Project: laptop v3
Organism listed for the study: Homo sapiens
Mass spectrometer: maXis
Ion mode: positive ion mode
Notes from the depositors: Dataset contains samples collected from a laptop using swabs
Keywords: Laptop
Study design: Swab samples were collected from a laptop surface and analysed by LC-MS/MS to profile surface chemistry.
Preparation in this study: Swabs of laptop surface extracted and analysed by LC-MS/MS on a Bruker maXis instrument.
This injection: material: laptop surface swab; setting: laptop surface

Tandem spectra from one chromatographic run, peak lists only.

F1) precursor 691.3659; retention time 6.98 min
s >50%: 691.3662
m 10-50%: 571.4166	689.4608
w <10%: 688.4468	391.2333	193.0467	163.1101	195.0689	519.3190	239.0794	673.4481	572.4143	577.3729	109.0166	572.4872	687.4603	147.1190	436.2213	547.4111	435.2899	365.1436	532.4040	575.3911	535.3445	177.1283	285.9839	688.1887	184.0799	387.3287	227.1473	435.2209	319.2034	438.2358	473.2495	675.4312	166.0899

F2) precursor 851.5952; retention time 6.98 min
s >50%: 851.6039
w <10%: 849.5578	133.1019	848.5424	213.0846	781.4267	509.3476	513.3329	293.1677	277.2181	369.2882	463.2738	507.3152	273.1705	481.3735	449.2671	503.2949	173.1362	211.0950	433.3271	361.2375	184.0848	387.2752	508.7494	545.4061	757.4887	171.1050	182.0581	474.9337	521.2856	152.0707	161.0797	274.1574	435.3096	595.3428	111.0844

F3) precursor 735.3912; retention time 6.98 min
s >50%: 735.3934
m 10-50%: 615.4412
w <10%: 616.4371	733.4804	732.4600	731.4941	717.4344	243.1251	311.2187	171.1040	631.4296	337.1003	359.2136	142.9358	221.1951	267.1093	193.1200	655.4139	713.4347	619.3636	543.3755	308.1934	337.1587	551.3495	267.1682	127.1007	495.3252	687.4213	110.0655	171.8591	286.1184	435.2107	211.1124	545.3488	155.0845	163.0923

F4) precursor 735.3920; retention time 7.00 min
s >50%: 735.3889
m 10-50%: 733.4664	470.3514	154.0893	616.4567	483.3520	731.4717
w <10%: 365.1300	351.2101	605.9125	461.2745	293.1393	293.1746	538.4409	429.2596	615.4379	237.0187	376.2170	246.1609	327.2357	380.2234	427.2144	489.3204	732.4679	165.0971	436.2773	549.3671	733.2171	149.0622	358.2402	449.2899	217.1473	327.2069	588.1299	655.4015	451.1997

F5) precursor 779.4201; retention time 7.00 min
s >50%: 779.4150	777.5004	659.4684
m 10-50%: 730.4078	265.1260	436.3170	287.1959	184.0726	417.2081	169.1019	615.4534	433.2776	777.6024	349.2192	776.4807	355.2290	421.3368	466.3077	775.4941	269.8776	136.0794	484.2312	486.2786	621.4293	633.4483	109.0976	149.0962	279.1672	775.9564	776.5437	281.1746	404.2799	462.5309	470.2264	134.0649	159.1272

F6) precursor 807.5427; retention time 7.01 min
s >50%: 807.5438
m 10-50%: 805.5290	184.0746	805.5726	804.5255	227.1286	547.3914	587.3779	335.1883	185.0757	435.2235	803.5143	336.1883	463.3096	402.7979	295.1288	299.2065	173.0938	577.3696	803.5520	130.0387	245.2414	193.1162	419.3025
w <10%: 804.4675	125.1134	189.1011	475.3934	191.1053	327.1638	387.1684	532.4038	184.1045	267.1470	315.1161	357.2806

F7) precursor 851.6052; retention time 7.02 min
s >50%: 851.6046
w <10%: 849.5568	848.5443	349.2002	451.3848	523.3279	621.4312	150.9764	489.3066	253.1987	363.2114	477.2677	159.0292	497.3184	194.0190	343.0148	513.3162	533.9188	139.1405	154.1277	176.7948	194.7759	339.2136	662.8029	279.1348	522.3818	673.4476	675.9734	179.1026	209.0917	361.1979	371.3571	381.2629	427.2632	501.3174	807.9876

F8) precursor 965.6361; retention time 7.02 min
s >50%: 965.6339
m 10-50%: 171.1134	495.3332	963.5464	375.2067	521.3333	479.3317	963.6612
w <10%: 961.6495	962.6978	335.2027	251.1651	109.1016	505.3276	277.1995	301.2336	619.3582	184.0732	697.9934	243.1467	713.3602	216.0894	465.3144	506.3567	118.9715	145.0304	365.2740	490.3585	515.3230	153.1293	201.0899	253.1323	538.2974	551.3885	613.4044	954.3567

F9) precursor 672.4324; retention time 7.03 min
s >50%: 672.4328
m 10-50%: 347.2552	670.4395	669.4288	227.1264	191.1408
w <10%: 635.4861	153.0899	291.1937	301.1473	670.3846	321.2394	359.2205	211.0891	377.2139	611.3999	668.4055	149.1446	235.2095	243.1498	391.2479	170.1246	515.3708	418.2318	476.3298	233.1828	164.0841	248.7255	135.1144	309.1609	313.2487	315.1601	403.8757	465.3444	467.3398	529.8235

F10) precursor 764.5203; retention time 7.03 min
s >50%: 764.5214
m 10-50%: 365.1360	125.0976	761.5285	762.5117	423.3113	762.5625	184.0710	717.5002	109.0601	461.3294	575.3887	199.1461	381.2321	292.8577	95.0847	121.0730	211.1371	357.2389	191.0061	194.1242	453.2143	391.2125	149.1422	165.1275	228.1304	573.8605	111.0801	146.0499	179.0600	374.2136	718.0199	139.0889	306.8332	377.2393	501.6960

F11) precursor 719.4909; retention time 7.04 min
s >50%: 719.4871
w <10%: 716.4891	417.2267	463.2412	717.4915	447.2650	551.3022	163.1059	246.0762	545.4767	705.4423	403.2509	323.1473	109.0330	651.4506	535.4313	193.1197	365.1447	114.0797	715.4641	244.2113	399.2135	231.1043	109.0642	112.0415	165.0943	215.1386	229.1436	249.1431	333.1757	401.2012	435.2744	273.1866	318.3680	363.2479	382.1718

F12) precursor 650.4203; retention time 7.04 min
s >50%: 650.4208
m 10-50%: 647.4319	648.4369
w <10%: 197.0777	267.1630	305.1660	605.4183	325.1923	648.9149	635.4334	261.1205	351.2183	367.2237	289.1255	647.9185	242.1399	335.2137	109.0663	178.0900	261.2182	405.3315	462.3720	337.1802	121.0978	472.2973	114.0351	139.1169	179.7924	195.1012	337.1059	494.4266	579.4160	620.0857	647.8065	464.6967	584.3640
